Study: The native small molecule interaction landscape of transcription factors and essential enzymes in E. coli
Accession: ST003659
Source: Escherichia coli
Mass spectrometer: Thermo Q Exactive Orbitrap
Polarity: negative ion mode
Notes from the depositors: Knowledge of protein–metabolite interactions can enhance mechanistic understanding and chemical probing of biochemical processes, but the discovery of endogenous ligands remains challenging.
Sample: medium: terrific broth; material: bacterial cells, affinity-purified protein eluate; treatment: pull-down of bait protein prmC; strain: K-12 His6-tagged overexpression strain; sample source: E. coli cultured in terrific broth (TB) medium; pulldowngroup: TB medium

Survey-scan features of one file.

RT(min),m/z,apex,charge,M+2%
6.58,147.083,6.1e4,-,-
6.58,217.180,5.4e4,-,-
6.58,397.186,4.5e4,-,-
6.58,235.871,3.6e4,-,-
6.58,150.055,2.3e4,-,-
6.58,146.045,2.3e4,-,-
6.58,255.160,2.2e4,-,-
6.58,269.175,2.0e4,-,-
6.58,259.853,1.8e4,-,-
6.60,355.203,3.4e4,-,-
6.60,144.110,1.9e4,-,-
6.62,411.348,5.5e4,-,-
6.62,241.180,4.3e4,-,-
6.62,133.068,3.1e4,-,-
6.64,311.223,4.1e4,-,-
6.64,262.852,3.4e4,-,-
6.64,242.867,2.8e4,-,-
6.64,169.069,2.7e4,-,-
6.64,318.848,2.5e4,-,-
6.64,339.181,2.4e4,-,-
6.64,138.909,2.2e4,-,-
6.66,187.112,4.2e4,-,-
6.66,218.852,3.3e4,-,-
6.66,227.985,3.1e4,-,-
6.66,186.040,2.6e4,-,-
6.66,329.233,2.2e4,-,-
6.66,211.169,2.2e4,-,-
6.66,327.217,2.0e4,-,-
6.68,325.238,4.0e4,-,-
6.70,279.917,9.6e4,-,-
6.70,169.848,7.1e4,-,-
6.70,197.154,5.6e4,-,-
6.70,214.181,4.8e4,-,-
6.70,116.961,3.5e4,-,-
6.70,130.991,2.2e4,-,-
6.70,240.087,2.1e4,-,-
6.72,399.275,4.2e4,-,-
6.72,315.254,3.9e4,-,-
6.72,229.127,2.7e4,-,-
6.72,135.080,2.2e4,-,-
6.72,165.091,2.1e4,-,-
6.74,191.110,3.9e4,-,-
6.74,122.068,2.7e4,-,-
6.74,261.819,2.5e4,-,-
6.74,225.025,2.4e4,-,-
6.76,301.038,3.8e4,-,-
6.76,110.023,2.6e4,-,-
6.78,447.134,1.4e5,-,-
6.78,431.219,6.9e4,-,-
6.78,250.144,6.0e4,-,-
6.78,394.975,4.6e4,-,-
6.78,228.983,2.5e4,-,-
6.80,383.280,6.9e4,-,-
6.80,245.154,5.2e4,-,-
6.80,453.394,4.4e4,-,-
6.80,380.032,3.7e4,-,-
6.82,418.132,1.1e5,-,-
6.82,177.040,1.0e5,-,-
6.82,150.008,6.0e4,-,-
6.82,327.254,5.5e4,-,-
6.82,286.976,4.3e4,-,-
6.82,235.097,3.8e4,-,-
6.82,224.027,2.9e4,-,-
6.84,555.260,6.2e4,-,-
6.84,391.197,2.6e4,-,-
6.86,475.246,1.3e5,-,-
6.86,214.832,7.5e4,-,-
6.86,371.280,3.6e4,-,-
6.86,175.075,2.9e4,-,-
6.86,173.099,2.9e4,-,-
6.86,211.060,2.6e4,-,-
6.86,127.002,2.6e4,-,-
6.86,180.066,2.4e4,-,-
6.88,161.099,7.0e4,-,-
6.88,116.893,3.4e4,-,-
6.88,185.111,3.0e4,-,-
6.88,365.269,2.4e4,-,-
6.88,315.108,2.4e4,-,-
6.91,444.972,1.3e5,-,-
6.91,225.185,4.1e4,-,-
6.91,171.019,2.8e4,-,-
6.91,283.228,2.8e4,-,-
6.93,277.144,1.2e5,-,-
6.93,244.997,3.5e4,-,-
6.93,118.040,2.8e4,-,-
6.95,519.272,9.8e4,-,-
6.95,314.939,5.7e4,-,-
6.95,212.165,4.7e4,-,-
6.95,169.069,2.5e4,-,-
6.97,367.285,5.8e4,-,-
6.99,277.180,7.0e4,-,-
6.99,441.322,4.8e4,-,-
6.99,243.196,3.4e4,-,-
6.99,387.166,3.2e4,-,-
6.99,161.035,3.0e4,-,-
6.99,162.019,2.3e4,-,-
7.01,355.285,1.2e5,-,-
7.01,495.442,3.9e4,-,-
7.01,385.296,3.7e4,-,-
7.01,295.228,2.7e4,-,-
7.01,137.096,2.4e4,-,-
7.03,249.149,4.9e4,-,-
7.03,191.107,4.8e4,-,-
7.03,209.081,2.8e4,-,-
7.05,163.075,1.2e5,-,-
7.05,205.126,4.7e4,-,-
7.07,127.896,9.0e4,-,-
7.07,425.327,7.5e4,-,-
7.07,251.132,5.9e4,-,-
7.07,167.850,5.3e4,-,-
7.07,343.158,4.0e4,-,-
7.07,341.124,3.4e4,-,-
7.07,231.050,3.0e4,-,-
7.07,400.762,2.9e4,-,-
7.09,339.290,1.2e5,-,-
7.09,137.891,8.4e4,-,-
7.09,151.057,5.8e4,-,-
7.09,216.087,4.6e4,-,-
7.09,154.050,4.4e4,-,-
7.09,244.119,4.4e4,-,-
7.09,293.124,4.3e4,-,-
7.09,260.818,3.9e4,-,-
7.09,201.039,3.8e4,-,-
7.09,158.045,3.4e4,-,-
7.09,270.215,3.3e4,-,-
7.09,214.071,2.9e4,-,-
7.09,211.060,2.7e4,-,-
7.09,369.191,2.7e4,-,-
7.09,153.018,2.7e4,-,-
7.09,158.081,2.5e4,-,-
7.11,283.137,5.8e4,-,-
7.11,205.071,5.1e4,-,-
7.11,259.819,4.3e4,-,-
7.11,239.201,4.3e4,-,-
7.11,230.945,3.7e4,-,-
7.11,242.066,3.2e4,-,-
7.11,235.133,2.8e4,-,-
7.13,371.316,7.6e4,-,-
7.13,369.301,6.6e4,-,-
7.13,247.082,4.4e4,-,-
7.13,257.066,3.1e4,-,-
7.13,325.129,3.0e4,-,-
7.13,130.058,2.8e4,-,-
7.15,118.931,9.6e4,-,-
7.15,544.966,7.1e4,-,-
7.15,262.818,5.5e4,-,-
7.15,261.098,4.6e4,-,-
7.15,170.118,4.3e4,-,-
7.15,298.246,4.2e4,-,-
7.15,301.093,3.5e4,-,-
7.15,216.830,3.1e4,-,-
7.15,319.140,3.1e4,-,-
7.15,143.914,3.1e4,-,-
7.15,297.098,3.0e4,-,-
7.15,401.218,3.0e4,-,-
7.17,454.051,3.6e4,-,-
7.19,175.115,6.8e4,-,-
7.19,149.951,3.4e4,-,-
7.19,307.140,3.4e4,-,-
7.19,196.061,3.3e4,-,-
7.19,145.013,3.0e4,-,-
7.19,163.024,2.6e4,-,-
7.21,365.233,1.2e5,-,-
7.21,199.115,5.3e4,-,-
7.21,165.055,4.0e4,-,-
7.21,317.069,3.9e4,-,-
7.21,187.115,3.4e4,-,-
7.21,166.993,3.3e4,-,-
7.21,389.181,3.3e4,-,-
7.21,309.153,3.1e4,-,-
7.21,355.140,2.8e4,-,-
7.23,405.065,7.7e4,-,-
7.23,353.306,4.7e4,-,-
7.23,234.157,4.0e4,-,-
7.23,315.108,3.7e4,-,-
7.23,255.160,3.3e4,-,-
7.25,445.258,1.2e5,-,-
7.25,349.130,1.2e5,-,-
7.25,452.232,1.1e5,-,-
7.25,657.210,8.6e4,-,-
7.25,500.198,8.5e4,-,-
7.25,593.309,6.3e4,-,-
7.25,701.415,4.8e4,-,-
7.25,173.099,4.8e4,-,-
7.27,673.419,1.2e5,1,-
7.27,466.247,1.2e5,-,-
7.27,112.039,5.2e4,-,-
7.27,409.332,4.8e4,-,-
7.27,235.134,3.9e4,-,-
7.27,227.055,3.5e4,-,-
7.29,122.023,9.5e4,-,-
7.29,245.030,6.9e4,-,-
7.29,219.142,5.5e4,-,-
7.29,316.779,5.5e4,-,-
7.29,303.018,5.5e4,-,-
7.29,563.299,4.9e4,-,-
7.29,256.819,3.5e4,-,-
7.31,119.049,1.3e5,-,-
7.31,607.325,4.8e4,-,-
7.33,397.332,1.4e5,-,-
